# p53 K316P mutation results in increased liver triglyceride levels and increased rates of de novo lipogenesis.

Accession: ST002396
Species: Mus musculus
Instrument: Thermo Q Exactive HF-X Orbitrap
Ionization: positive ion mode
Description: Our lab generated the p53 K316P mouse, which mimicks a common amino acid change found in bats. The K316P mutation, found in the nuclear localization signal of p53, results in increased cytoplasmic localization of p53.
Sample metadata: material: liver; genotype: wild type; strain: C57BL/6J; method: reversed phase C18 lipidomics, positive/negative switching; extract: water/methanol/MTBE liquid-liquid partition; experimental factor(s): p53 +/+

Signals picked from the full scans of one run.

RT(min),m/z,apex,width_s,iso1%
3.48,700.3135,1.9e7,23,40
3.48,675.2608,1.2e7,25,38
3.48,525.1803,6.9e6,14,26
3.48,368.3521,6.0e6,11,25
3.48,393.0862,4.5e6,15,24
3.48,1291.1331,2.7e6,7,-
3.48,337.0234,1.9e6,11,-
3.48,678.3315,1.8e6,25,-
3.48,218.7200,1.1e6,15,-
3.48,972.4822,9.1e5,18,155
3.48,668.3461,5.4e5,5,-
3.51,1295.5856,2.1e7,7,75
3.51,738.4256,1.8e7,23,44
3.51,724.4096,1.7e7,23,42
3.51,452.3732,7.3e6,19,29
3.51,681.3429,6.3e6,25,-
3.51,696.3802,4.5e6,23,-
3.51,913.4513,3.3e6,12,74
3.51,682.3654,3.2e6,8,39
3.51,1931.8853,3.0e6,8,119
3.51,1926.9267,2.6e6,7,158
3.51,1293.1060,2.5e6,4,88
3.51,736.4092,2.3e6,25,39
3.51,710.3951,2.2e6,14,52
3.51,1311.5600,2.1e6,8,74
3.51,633.5173,2.1e6,46,-
3.51,632.5075,1.9e6,23,-
3.51,1294.6169,1.6e6,5,-
3.51,1611.7575,1.5e6,5,141
3.51,1608.7783,1.3e6,5,217
3.51,878.5436,1.1e6,5,-
3.51,684.3392,1.0e6,23,-
3.51,977.4355,9.8e5,5,136
3.51,620.3917,6.5e5,11,-
3.51,974.9587,6.1e5,8,190
3.51,560.4293,5.5e5,15,-
3.53,695.3558,1.4e6,11,-
3.53,634.4995,1.3e6,70,46
3.53,511.3884,1.0e6,18,-
3.55,916.5611,7.7e6,7,57
